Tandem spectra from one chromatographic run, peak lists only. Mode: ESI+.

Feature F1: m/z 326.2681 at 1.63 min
m/z, Height
57.0705, 31
58.0634, 37
71.0866, 87
85.1006, 39
88.1119, 35
89.0614, 45
95.0519, 43
121.0626, 169
127.1449, 49
165.0920, 73
183.0993, 999
186.2213, 267
225.1510, 36
273.2480, 82
285.1678, 149
291.1933, 42
291.2194, 76
308.2663, 81
309.1938, 42
309.2243, 96
309.2531, 96
326.2668, 676

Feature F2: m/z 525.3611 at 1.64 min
m/z, Height
111.0914, 6
125.0020, 13
184.0732, 176
185.0750, 102
186.0768, 123
187.0797, 37
367.1915, 12
465.1888, 6
484.1625, 12
507.3588, 32
525.3622, 999

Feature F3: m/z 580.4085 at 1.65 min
m/z, Height
184.0728, 309
301.1421, 61
302.1432, 64
504.3460, 44
522.3549, 999
580.4056, 231

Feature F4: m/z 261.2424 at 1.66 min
m/z, Height
57.0711, 110
59.0683, 84
98.9753, 999
99.9823, 254
107.0690, 188
133.0966, 168
140.0050, 215
140.9694, 129
141.0045, 259
141.0423, 173
142.0911, 130
158.9964, 321
159.0297, 275
160.0025, 69
160.0369, 345
200.0146, 103
201.0179, 386
220.0974, 215
226.1070, 109
226.1940, 273
244.1967, 170
261.2391, 176

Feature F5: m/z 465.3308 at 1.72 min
m/z, Height
59.0628, 287
209.0742, 9
235.1509, 10
293.1770, 30
315.1516, 12
367.2020, 13
387.3223, 11
405.1653, 44
405.1838, 11
405.2090, 10
447.3615, 11
465.3322, 999

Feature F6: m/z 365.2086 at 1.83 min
m/z, Height
59.0619, 267
59.0728, 133
84.0874, 159
87.0609, 216
88.1170, 163
149.0214, 636
149.0304, 141
151.0935, 142
152.1006, 214
212.1431, 253
222.1250, 345
231.1191, 264
244.1429, 181
279.1638, 387
281.0926, 291
282.1478, 389
320.2861, 999
320.3013, 622
324.2878, 469
348.2487, 324
348.3118, 324

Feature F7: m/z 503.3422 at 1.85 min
m/z, Height
122.0706, 252
340.2786, 26
340.2940, 18
340.3074, 19
380.2823, 22
382.2772, 287
406.3603, 27
442.2399, 71
444.2613, 56
459.2527, 45
460.2503, 401
486.2876, 19
486.3456, 20
503.3360, 999

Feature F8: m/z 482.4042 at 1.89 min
m/z, Height
71.0882, 44
89.0604, 40
185.1911, 39
197.0750, 43
220.1265, 89
235.1469, 307
237.1630, 69
273.2422, 95
283.1701, 72
308.2902, 37
310.2955, 40
331.1466, 225
331.2843, 40
339.2882, 238
340.2946, 191
341.2967, 852
421.2734, 48
464.3021, 475
464.3330, 51
465.2196, 227
465.3777, 570
482.4017, 999

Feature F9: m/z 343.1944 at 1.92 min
m/z, Height
105.0334, 36
107.0505, 20
129.0723, 46
131.0919, 24
145.0721, 47
163.0732, 60
179.0876, 22
183.0819, 78
194.0801, 23
205.1007, 28
207.0792, 214
219.1098, 21
221.1012, 29
223.1118, 88
231.1116, 21
263.1536, 20
283.1326, 24
293.2029, 33
301.1376, 58
302.1432, 510
325.1573, 136
343.1934, 999

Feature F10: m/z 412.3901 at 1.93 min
m/z, Height
59.0625, 367
100.1108, 14
116.1071, 14
189.1219, 13
278.1966, 16
293.1758, 22
324.3188, 17
377.3142, 18
395.3998, 25
412.3918, 999

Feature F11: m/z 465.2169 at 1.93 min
m/z, Height
59.0626, 999
119.0859, 113
131.0822, 55
197.0753, 48
207.1243, 69
220.1264, 390
222.1392, 99
223.1455, 95
225.0652, 70
235.1485, 991
237.1655, 281
249.1636, 75
281.1053, 126
301.1400, 110
313.1360, 103
331.1466, 549
405.2173, 64
430.2523, 110
448.2223, 73
448.2484, 78
448.3320, 56
465.2112, 337

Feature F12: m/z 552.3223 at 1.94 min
m/z, Height
88.1139, 999
119.0902, 46
144.0546, 323
184.0674, 256
235.1393, 128
237.1559, 97
238.1714, 97
273.2749, 35
279.1568, 70
309.1629, 110
367.3228, 160
476.2079, 137
476.2279, 137
492.1441, 139
492.1723, 46
494.2238, 279
534.3511, 435
535.2666, 145
535.3063, 218

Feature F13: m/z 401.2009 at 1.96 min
m/z, Height
59.0668, 14
88.1142, 16
144.0058, 10
185.1264, 8
231.0677, 13
240.2702, 22
267.1649, 19
281.1799, 43
298.2638, 184
319.1865, 159
319.2110, 28
337.1925, 11
338.3260, 21
341.0905, 24
341.1719, 40
383.3228, 31
383.3408, 28
384.2533, 141
401.1971, 999

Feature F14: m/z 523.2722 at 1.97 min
m/z, Height
59.0623, 414
104.1036, 41
184.0714, 999
185.0752, 274
359.1916, 100
403.1903, 106
446.2812, 56
463.1666, 85
505.3469, 784
506.2286, 60
521.6814, 454

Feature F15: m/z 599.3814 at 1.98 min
m/z, Height
104.1100, 32
163.1108, 180
217.1671, 54
219.1729, 315
219.1869, 68
297.2411, 36
319.1921, 765
321.2661, 42
346.1772, 232
364.1809, 154
364.1964, 199
452.2126, 44
470.1975, 34
470.2277, 638
512.3544, 94
512.3640, 70
526.2880, 558
539.2233, 48
581.2233, 38
582.3158, 63
582.3610, 88
599.3732, 999

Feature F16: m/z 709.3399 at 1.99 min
m/z, Height
59.0610, 100
104.1058, 9
184.0678, 24
302.3060, 15
302.3207, 115
319.1845, 47
367.3262, 68
429.2691, 128
430.2479, 73
430.2590, 83
431.2517, 55
431.2716, 90
532.3397, 41
608.3373, 87
647.4341, 45
649.4702, 68
651.4104, 68
709.3383, 999

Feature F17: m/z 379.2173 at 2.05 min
m/z, Height
100.1118, 45
214.9546, 40
232.0762, 187
250.0859, 219
301.2006, 38
319.1947, 999
320.1973, 68
379.2209, 167

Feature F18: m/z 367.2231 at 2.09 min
m/z, Height
88.1120, 999
89.1154, 339
280.0872, 40
307.1924, 747
308.1873, 59
322.3177, 64
325.1858, 32
367.2256, 984

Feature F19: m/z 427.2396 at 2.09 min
m/z, Height
59.0630, 62
245.1624, 31
257.1643, 63
275.1698, 33
293.1787, 595
301.1399, 103
307.1941, 999
308.1918, 65
367.2160, 379
367.2494, 41
369.2005, 49
369.2141, 45
383.1706, 46
392.2793, 31
410.3177, 64

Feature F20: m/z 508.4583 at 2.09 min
m/z, Height
88.1125, 394
102.1332, 81
322.0412, 69
323.0164, 61
323.0402, 152
336.3033, 62
367.2868, 163
367.3068, 73
377.0830, 49
378.0946, 300
378.1156, 50
379.0969, 649
426.2707, 166
433.1471, 106
434.1548, 230
435.1580, 560
435.2308, 124
448.2297, 135
490.1894, 75
491.2213, 999
491.2719, 150
491.3025, 94

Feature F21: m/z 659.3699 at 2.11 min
m/z, Height
87.0550, 103
128.1079, 16
128.1214, 22
129.1021, 499
129.1346, 43
177.1097, 30
460.2842, 83
460.2970, 33
553.2545, 98
642.3967, 63
659.3705, 999

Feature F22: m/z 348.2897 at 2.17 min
m/z, Height
83.0872, 18
98.9850, 67
113.0615, 53
113.0924, 14
136.0605, 118
136.0702, 22
159.1282, 49
176.9872, 29
235.1558, 20
252.9850, 41
265.2055, 14
281.2455, 14
303.1878, 30
307.1939, 170
313.1678, 15
313.2681, 203
331.0056, 213
331.1719, 63
331.2773, 240
331.3006, 16
333.2106, 16
348.2906, 999

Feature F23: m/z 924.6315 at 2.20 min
m/z, Height
195.1218, 203
377.3264, 504
394.3518, 999
531.2810, 32
924.6285, 187

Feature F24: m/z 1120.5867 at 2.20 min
m/z, Height
589.3268, 856
590.3299, 999
1120.5743, 156

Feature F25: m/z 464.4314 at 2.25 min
m/z, Height
59.0635, 131
88.1130, 999
171.1368, 206
292.3026, 495
303.2337, 199
310.3069, 337
322.2962, 92
345.2076, 281
390.2786, 210
404.1738, 155
404.2526, 310
406.3244, 117
423.2481, 106
423.3218, 364
429.2457, 183
429.3397, 120
446.3063, 262
447.1071, 156
447.1335, 177
447.2060, 136
447.2335, 156
447.3218, 126

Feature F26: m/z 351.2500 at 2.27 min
m/z, Height
89.0604, 203
90.0653, 47
133.0881, 75
134.0889, 43
151.0963, 999
152.0999, 475
308.1640, 36
310.1680, 191
310.2170, 36
333.3008, 42
334.3022, 558

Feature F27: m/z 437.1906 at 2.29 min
m/z, Height
295.1940, 999
336.2197, 113
355.2135, 127
355.2469, 48
377.1325, 54
377.1971, 501
437.1940, 847

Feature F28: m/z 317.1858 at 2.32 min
m/z, Height
225.2145, 19
254.2229, 26
256.9586, 71
264.2506, 31
269.3056, 27
299.1915, 87
299.2629, 60
299.3087, 98
299.3209, 34
300.2850, 26
317.1850, 999

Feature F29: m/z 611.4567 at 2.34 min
m/z, Height
184.0712, 126
266.9952, 69
295.1955, 999
333.2108, 66
355.0721, 62
355.2287, 55
356.0730, 150
506.3619, 41
524.3654, 744
525.3885, 50
551.1254, 82
551.2781, 68
551.3453, 37
551.4291, 958
553.2624, 85

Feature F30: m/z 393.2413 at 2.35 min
m/z, Height
59.0627, 38
115.0926, 46
149.0231, 162
150.0266, 127
151.0253, 20
151.0310, 33
206.0915, 23
280.1644, 18
310.1548, 37
311.2649, 42
320.2025, 38
333.1594, 15
333.2102, 328
352.2369, 30
393.2434, 999

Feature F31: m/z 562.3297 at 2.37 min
m/z, Height
104.1053, 30
503.1851, 6
503.2480, 167
503.3023, 7
531.2652, 8
545.2933, 11
545.3230, 11
562.3242, 999

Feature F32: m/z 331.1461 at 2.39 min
m/z, Height
91.0546, 51
92.0571, 56
98.9854, 33
147.0773, 30
149.0217, 120
150.0258, 82
205.0921, 72
206.0888, 56
220.1236, 606
223.1438, 79
225.0651, 58
234.1476, 28
235.1462, 621
236.1199, 59
237.1641, 67
251.1416, 42
282.2553, 28
313.1329, 81
314.1345, 77
314.1492, 47
314.1652, 37
331.1447, 999

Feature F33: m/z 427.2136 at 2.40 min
m/z, Height
59.0615, 15
105.0287, 20
149.0152, 12
195.0830, 11
261.1926, 12
273.1812, 9
307.2253, 23
307.2321, 13
324.3279, 68
326.2123, 10
335.3222, 10
341.1312, 21
345.2055, 125
350.2939, 49
367.1893, 65
367.2038, 23
367.2213, 9
383.1836, 50
385.2094, 11
409.3063, 15
409.3398, 19
427.2120, 999

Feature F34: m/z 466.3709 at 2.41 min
m/z, Height
133.0862, 101
221.1288, 65
223.1474, 39
235.1107, 51
235.1489, 147
236.1510, 176
239.1474, 207
252.1588, 47
267.1516, 91
305.2233, 72
305.2406, 45
331.1416, 90
331.1572, 78
332.1467, 162
345.2102, 234
346.2131, 999
347.2123, 41
365.2556, 92
406.2334, 204
425.2952, 53
449.1554, 47
466.3777, 811

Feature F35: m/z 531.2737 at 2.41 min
m/z, Height
119.0845, 317
133.0635, 58
235.1441, 24
243.1016, 12
263.1273, 55
307.1169, 42
340.2884, 11
397.1983, 69
410.2872, 12
411.1785, 85
471.3055, 13
472.3047, 44
496.3773, 12
531.2742, 999

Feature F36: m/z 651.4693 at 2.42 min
m/z, Height
345.2096, 999
369.2066, 31
510.4018, 58
591.3279, 31
591.3981, 70
615.2601, 32

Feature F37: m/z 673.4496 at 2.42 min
m/z, Height
89.0673, 6
133.0831, 11
331.2228, 12
367.2033, 17
367.2191, 7
371.1894, 12
395.2395, 8
460.2690, 19
544.1967, 9
613.4532, 6
613.4747, 15
613.5056, 6
635.2652, 6
637.2473, 6
656.3307, 77
656.5010, 18
656.5123, 12
671.5531, 6
673.4432, 999

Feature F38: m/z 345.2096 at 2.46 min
m/z, Height
154.0756, 9
155.0308, 12
174.9935, 7
229.1078, 13
271.1148, 10
284.2919, 9
285.1068, 9
285.1656, 74
303.1534, 12
304.1436, 8
310.2113, 11
310.2833, 12
327.2066, 10
327.2541, 28
327.3053, 9
327.3237, 7
328.0194, 17
328.0817, 156
328.1476, 9
328.2119, 20
328.2842, 137
345.2083, 999

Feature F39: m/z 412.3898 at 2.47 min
m/z, Height
59.0616, 205
134.1010, 38
227.1290, 69
311.2500, 111
311.2922, 121
316.3278, 31
327.2276, 141
329.1697, 30
352.2281, 213
354.1382, 31
371.1617, 139
371.2270, 80
376.3197, 999
395.2509, 49
412.3870, 995

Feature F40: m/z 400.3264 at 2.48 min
m/z, Height
311.2921, 696
383.2931, 47
400.3251, 999

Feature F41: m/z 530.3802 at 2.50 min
m/z, Height
86.0955, 12
104.1087, 24
122.0724, 49
123.0756, 15
161.0213, 9
164.0075, 15
321.2084, 19
341.3018, 16
367.3161, 53
408.2838, 14
409.2863, 23
409.3070, 50
427.2727, 14
470.1453, 52
470.2922, 26
471.2745, 22
471.3019, 246
487.2697, 45
487.3018, 19
495.3546, 19
495.3749, 56
530.3726, 999

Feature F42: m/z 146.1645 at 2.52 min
m/z, Height
55.0576, 31
58.0669, 56
72.0822, 929
75.0940, 41
84.0812, 207
112.1120, 353
129.1381, 264
146.1643, 999

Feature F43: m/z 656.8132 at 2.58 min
m/z, Height
337.0224, 32
525.1779, 65
526.1847, 50
527.1845, 84
581.2420, 245
582.2440, 93
583.2476, 383
584.2515, 37
637.3051, 797
638.3082, 42
639.3113, 999
640.3100, 152
648.2978, 31
654.3300, 141
656.8094, 266

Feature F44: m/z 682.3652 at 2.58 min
m/z, Height
525.1831, 20
581.2382, 107
637.3021, 219
682.3625, 999

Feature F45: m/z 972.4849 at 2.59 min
m/z, Height
525.1804, 39
581.2429, 205
637.3044, 999
638.3115, 162
654.3318, 423
655.3365, 49
972.4811, 260

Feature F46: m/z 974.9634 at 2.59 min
m/z, Height
581.2426, 162
637.3036, 999
638.3099, 158
639.3106, 55
654.3312, 216
655.3335, 34
659.2868, 728
660.2898, 85
966.4484, 39
974.9603, 578

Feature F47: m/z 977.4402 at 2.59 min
m/z, Height
659.2876, 999
660.2931, 124
977.4403, 675

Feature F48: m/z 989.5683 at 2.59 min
m/z, Height
659.2877, 999
660.2884, 55
682.3625, 109
683.3643, 49
989.5627, 577

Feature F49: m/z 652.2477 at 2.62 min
m/z, Height
184.0741, 46
321.2109, 69
322.2159, 46
579.2324, 96
635.2850, 999
635.3867, 36
637.3165, 104

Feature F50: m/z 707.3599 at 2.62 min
m/z, Height
69.0469, 11
71.0614, 163
184.0740, 77
185.0738, 12
185.0866, 13
377.1300, 12
566.4429, 9
637.3077, 42
647.3106, 35
654.3375, 8
656.7847, 15
656.8052, 15
659.2977, 66
707.3624, 999

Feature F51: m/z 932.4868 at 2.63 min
m/z, Height
581.2422, 101
637.3058, 999
654.3348, 534
932.4832, 140

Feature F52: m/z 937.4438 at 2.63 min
m/z, Height
301.1410, 428
637.3068, 35
659.2872, 999
937.4404, 992

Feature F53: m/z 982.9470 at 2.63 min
m/z, Height
581.2427, 87
581.2621, 39
637.3029, 908
638.3143, 62
654.3332, 200
675.2621, 999
676.2549, 40
676.2809, 33
982.9498, 429

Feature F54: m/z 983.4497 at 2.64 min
m/z, Height
581.2435, 136
582.2482, 67
637.3031, 956
638.3040, 554
654.3373, 206
655.3379, 109
675.2615, 999
676.2659, 466
677.2628, 58
983.4465, 756

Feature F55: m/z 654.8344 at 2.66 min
m/z, Height
337.0243, 79
393.0871, 77
469.1183, 50
525.1807, 229
526.1840, 48
581.2426, 682
582.2474, 205
637.3052, 999
638.3105, 663
654.8306, 31

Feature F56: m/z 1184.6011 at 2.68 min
m/z, Height
397.2014, 51
531.2747, 999
548.3007, 96
637.3058, 112
654.3327, 37
1184.6023, 545

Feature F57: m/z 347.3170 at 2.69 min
m/z, Height
69.0713, 45
89.0576, 186
98.9879, 218
105.0641, 101
109.1031, 69
112.0849, 139
121.1009, 72
151.0983, 673
157.1108, 123
159.1073, 124
174.1219, 361
177.9900, 44
226.9622, 49
277.2285, 219
311.2557, 58
313.2871, 232
329.2837, 199
330.0011, 179
330.0134, 318
330.1948, 298
330.2435, 119
347.3220, 999

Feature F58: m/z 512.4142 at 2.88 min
m/z, Height
89.0627, 19
93.0668, 20
133.0797, 24
133.0903, 16
327.2018, 234
332.2437, 37
430.2420, 14
495.2473, 30
495.3227, 61
495.3792, 121
512.4157, 999

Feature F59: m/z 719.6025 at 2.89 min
m/z, Height
363.3091, 999
659.2940, 82
719.5928, 309

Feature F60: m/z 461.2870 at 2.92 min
m/z, Height
104.9911, 42
327.2247, 77
379.2829, 999
401.2644, 218
461.2825, 488

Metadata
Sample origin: Homo sapiens
Run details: material: HuH-7_Lok liver cell line cells; treatment: BSA-oleate; medium: delipidated serum DMEM; genotype: PNPLA3 knockdown (shRNA); dose: 200 µM oleate for 24 h; strain: HuH-7_Lok
Title: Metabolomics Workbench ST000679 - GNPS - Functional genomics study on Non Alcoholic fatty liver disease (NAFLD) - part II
